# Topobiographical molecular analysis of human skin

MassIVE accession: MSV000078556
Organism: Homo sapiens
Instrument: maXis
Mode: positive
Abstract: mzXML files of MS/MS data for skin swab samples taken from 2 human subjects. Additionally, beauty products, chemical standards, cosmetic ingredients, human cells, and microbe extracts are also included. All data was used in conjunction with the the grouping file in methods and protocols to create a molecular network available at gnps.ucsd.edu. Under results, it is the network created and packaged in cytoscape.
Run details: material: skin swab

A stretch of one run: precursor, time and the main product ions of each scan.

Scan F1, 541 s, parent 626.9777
mz | intensity
---: | ---:
115.1108 | 14
117.0896 | 15
173.1539 | 34
174.1557 | 11
175.1314 | 14
191.1241 | 12
231.1926 | 19
233.1746 | 33
269.7172 | 23
270.2170 | 13
291.2162 | 15
298.7364 | 13
327.7614 | 23
337.0999 | 12
385.8010 | 13
625.1278 | 14
625.4716 | 16
626.9769 | 100

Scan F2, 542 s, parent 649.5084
mz | intensity
---: | ---:
107.9686 | 6
117.0931 | 6
121.0978 | 5
159.1348 | 5
173.1525 | 6
231.1977 | 7
310.2856 | 6
337.1040 | 33
338.1094 | 8
612.9319 | 6
640.9882 | 12
641.4981 | 11
644.1222 | 6
645.9575 | 15
646.0613 | 6
646.4533 | 24
646.9498 | 10
649.5068 | 100

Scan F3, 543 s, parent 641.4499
mz | intensity
---: | ---:
115.1125 | 6
173.1537 | 7
214.1537 | 6
231.1941 | 5
629.4531 | 5
629.9512 | 10
637.9677 | 87
638.4698 | 100
638.9690 | 55
639.4717 | 28
641.4459 | 32

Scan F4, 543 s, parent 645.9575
mz | intensity
---: | ---:
115.1120 | 25
157.1210 | 8
173.1542 | 23
175.1342 | 8
214.9739 | 9
262.9537 | 8
271.2064 | 9
289.6859 | 8
337.1111 | 15
604.0403 | 9
637.4427 | 10
637.9288 | 10
641.4859 | 22
641.9399 | 16
642.4581 | 12
642.9581 | 10
643.4860 | 12
645.9522 | 100

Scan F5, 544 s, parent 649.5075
mz | intensity
---: | ---:
115.1107 | 6
173.1533 | 6
175.1330 | 8
231.1951 | 5
298.7434 | 4
337.1018 | 15
338.0982 | 4
339.1099 | 4
583.8744 | 4
637.9408 | 5
641.4861 | 7
643.9457 | 4
645.9587 | 11
646.4548 | 16
646.9503 | 25
647.4196 | 10
647.4580 | 7
649.5059 | 100

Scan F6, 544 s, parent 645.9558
mz | intensity
---: | ---:
115.1100 | 13
173.1508 | 20
231.1933 | 10
253.1523 | 9
255.0920 | 12
284.8135 | 10
337.1122 | 30
368.2470 | 13
395.2246 | 10
599.3635 | 12
630.4456 | 12
634.5106 | 13
637.4382 | 16
637.9446 | 21
640.9913 | 18
642.4596 | 17
644.3898 | 10
645.9523 | 100

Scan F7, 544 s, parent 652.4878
mz | intensity
---: | ---:
117.0896 | 6
173.1511 | 11
175.1646 | 5
176.1316 | 7
206.8721 | 6
308.7152 | 6
337.1028 | 23
627.4808 | 8
640.9976 | 11
648.5219 | 6
648.9292 | 12
649.4418 | 13
649.5056 | 100
649.5821 | 7
650.0056 | 79
650.4198 | 9
650.5072 | 50
652.4850 | 29

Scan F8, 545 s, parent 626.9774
mz | intensity
---: | ---:
115.1115 | 23
117.0906 | 19
173.1530 | 59
174.1557 | 10
175.1325 | 13
214.1556 | 9
231.1957 | 26
233.1745 | 19
243.1745 | 13
269.7186 | 29
270.2225 | 18
289.2355 | 18
298.7390 | 26
299.2417 | 11
301.2195 | 8
327.7613 | 11
356.7801 | 13
626.9747 | 100

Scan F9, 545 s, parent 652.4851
mz | intensity
---: | ---:
115.1123 | 9
118.0929 | 5
231.1943 | 6
337.1042 | 29
419.3321 | 6
487.3232 | 5
626.9768 | 8
627.4681 | 6
629.4571 | 5
640.9819 | 6
646.7990 | 5
648.9279 | 14
649.4175 | 6
649.5046 | 75
650.0060 | 100
650.3758 | 5
650.5066 | 56
652.4819 | 55

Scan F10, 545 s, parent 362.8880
mz | intensity
---: | ---:
91.0543 | 20
105.0348 | 20
106.0329 | 15
107.9700 | 36
114.1085 | 23
141.1115 | 19
163.0754 | 100
164.0849 | 43
165.0806 | 59
192.9419 | 14
192.9646 | 21
217.0865 | 25
294.9273 | 21
345.1567 | 21
361.1884 | 20

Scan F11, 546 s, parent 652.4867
mz | intensity
---: | ---:
117.0889 | 15
173.1527 | 14
181.0334 | 8
231.1976 | 8
233.1704 | 9
272.1895 | 8
337.1028 | 15
338.1094 | 15
626.9818 | 7
640.9938 | 11
641.4932 | 14
648.9289 | 14
649.4232 | 12
649.5042 | 100
649.9446 | 12
650.0057 | 88
650.5062 | 38
652.4861 | 47

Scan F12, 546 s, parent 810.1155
mz | intensity
---: | ---:
115.1114 | 9
117.0893 | 9
137.1065 | 9
173.1509 | 14
175.1330 | 8
233.1741 | 14
488.3246 | 8
561.3953 | 8
639.9559 | 8
640.4552 | 9
640.9429 | 14
641.4380 | 8
801.1138 | 9
804.2358 | 8
806.2838 | 9
807.5093 | 11
808.1705 | 9
810.1174 | 100

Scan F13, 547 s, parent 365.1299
mz | intensity
---: | ---:
229.0827 | 58
243.0969 | 100
323.0825 | 64

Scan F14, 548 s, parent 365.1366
mz | intensity
---: | ---:
161.0870 | 3
365.1345 | 100

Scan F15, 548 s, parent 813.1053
mz | intensity
---: | ---:
115.1112 | 16
117.0917 | 17
118.0930 | 17
173.1531 | 31
175.1301 | 17
255.1524 | 10
269.7253 | 11
270.2251 | 10
429.2819 | 12
472.9131 | 13
554.4125 | 12
640.9490 | 14
795.5430 | 11
809.6106 | 88
810.1158 | 100
810.6145 | 73
811.1192 | 21
813.0936 | 37

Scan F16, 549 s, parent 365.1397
mz | intensity
---: | ---:
129.9870 | 3
131.9917 | 2
145.0259 | 2
164.0733 | 2
226.9480 | 2
234.1203 | 2
243.0991 | 2
265.9606 | 2
282.9644 | 2
365.1357 | 100

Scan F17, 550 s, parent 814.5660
mz | intensity
---: | ---:
115.1118 | 16
173.1535 | 15
175.1357 | 8
233.1671 | 9
365.1395 | 9
371.2366 | 11
780.0853 | 8
803.5573 | 8
810.1147 | 14
810.6217 | 12
811.1130 | 27
811.6209 | 12
811.9645 | 12
812.0933 | 100
812.3911 | 9
812.5925 | 73
812.9199 | 8
814.5678 | 46

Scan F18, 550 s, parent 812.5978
mz | intensity
---: | ---:
115.1109 | 10
117.0906 | 13
173.1535 | 8
174.1547 | 6
175.1319 | 4
231.1947 | 10
233.1755 | 7
801.5850 | 5
809.6165 | 95
810.0175 | 5
810.1171 | 100
810.6196 | 71
812.5935 | 64

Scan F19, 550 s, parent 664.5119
mz | intensity
---: | ---:
115.1110 | 9
139.9167 | 10
173.1530 | 17
233.1742 | 16
240.1885 | 9
266.9276 | 9
309.7010 | 8
365.1343 | 9
395.2997 | 9
395.7584 | 11
406.9465 | 8
433.7982 | 8
457.3271 | 9
593.4107 | 9
655.9930 | 14
656.4929 | 9
658.0018 | 11
664.5077 | 100

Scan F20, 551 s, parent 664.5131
mz | intensity
---: | ---:
101.0948 | 5
115.1131 | 4
117.0917 | 9
157.1047 | 4
173.1537 | 13
231.1895 | 8
233.1758 | 7
249.2040 | 4
300.6844 | 6
496.3356 | 5
655.9988 | 11
656.4948 | 8
658.4653 | 7
661.4594 | 6
662.5027 | 5
662.8195 | 5
662.9731 | 5
664.5092 | 100

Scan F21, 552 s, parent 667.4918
mz | intensity
---: | ---:
146.1100 | 7
150.0973 | 8
173.1551 | 21
233.1749 | 10
269.7152 | 7
359.7539 | 7
371.2374 | 16
640.0361 | 8
655.9921 | 12
656.4937 | 9
657.4936 | 9
664.5101 | 96
664.6751 | 9
664.8121 | 10
665.0121 | 100
665.2480 | 9
665.5118 | 73
667.4855 | 58

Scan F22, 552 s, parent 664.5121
mz | intensity
---: | ---:
115.1127 | 5
117.0896 | 4
159.1368 | 2
173.1538 | 6
174.1528 | 1
175.1316 | 2
231.1960 | 2
233.1760 | 2
311.2221 | 2
337.1038 | 1
443.8391 | 1
498.8788 | 1
655.9938 | 7
656.4949 | 4
656.9938 | 3
658.4672 | 3
658.9872 | 2
664.5090 | 100

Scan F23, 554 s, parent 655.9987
mz | intensity
---: | ---:
115.1118 | 21
173.1546 | 45
204.1671 | 10
214.1509 | 10
231.1971 | 14
232.1941 | 10
233.1782 | 14
251.1822 | 13
269.7252 | 24
272.1886 | 12
289.2368 | 13
298.7441 | 36
309.2271 | 13
327.7606 | 23
328.2564 | 13
347.2802 | 10
405.3159 | 9
655.9972 | 100

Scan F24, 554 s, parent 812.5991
mz | intensity
---: | ---:
115.1111 | 12
117.0920 | 11
173.1533 | 19
174.1556 | 4
231.1933 | 12
232.1985 | 5
233.1776 | 9
347.2765 | 4
429.2780 | 4
809.6136 | 100
810.1172 | 84
810.6181 | 55
812.5959 | 47

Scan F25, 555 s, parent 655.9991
mz | intensity
---: | ---:
115.1117 | 19
117.0912 | 6
173.1545 | 36
175.1313 | 7
231.1965 | 19
233.1764 | 16
243.1738 | 12
269.7191 | 19
272.2003 | 12
289.2404 | 12
298.7390 | 30
327.7611 | 21
328.2727 | 8
347.2814 | 6
356.7794 | 18
405.3214 | 8
596.4763 | 7
655.9961 | 100

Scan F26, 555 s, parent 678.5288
mz | intensity
---: | ---:
159.1399 | 9
173.1546 | 18
231.1969 | 9
291.2109 | 11
337.1029 | 45
338.1043 | 13
365.1375 | 65
366.1368 | 30
367.1407 | 9
666.9677 | 9
670.0099 | 19
671.0221 | 9
674.9773 | 12
675.4681 | 51
675.9810 | 32
676.0588 | 9
676.4740 | 13
678.5242 | 100

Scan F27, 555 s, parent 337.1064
mz | intensity
---: | ---:
335.1723 | 9
337.1031 | 100

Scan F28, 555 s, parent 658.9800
mz | intensity
---: | ---:
115.1098 | 35
117.0913 | 42
173.1528 | 100
174.1569 | 22
231.1975 | 44
233.1754 | 31
269.7173 | 42
272.1939 | 18
289.2371 | 21
298.7384 | 29
299.2459 | 17
301.7200 | 21
327.7626 | 37
347.2729 | 18
655.9965 | 87
656.4995 | 72
656.9995 | 55
658.9708 | 72

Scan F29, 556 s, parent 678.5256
mz | intensity
---: | ---:
115.1129 | 7
117.0875 | 8
173.1519 | 13
175.1295 | 8
283.2621 | 8
337.1037 | 29
338.1062 | 10
365.1366 | 37
366.1358 | 16
429.2963 | 6
656.9974 | 5
669.9847 | 6
670.5140 | 8
674.9743 | 11
675.4792 | 23
675.9738 | 13
676.4713 | 10
678.5261 | 100

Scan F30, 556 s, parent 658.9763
mz | intensity
---: | ---:
115.1104 | 31
117.0910 | 18
118.0946 | 12
173.1538 | 65
231.1940 | 32
232.1940 | 14
233.1741 | 26
269.7201 | 40
270.2209 | 18
298.7401 | 29
301.2153 | 19
327.7625 | 21
328.2612 | 14
405.3185 | 16
655.9949 | 100
656.4969 | 70
656.9957 | 44
658.9761 | 37
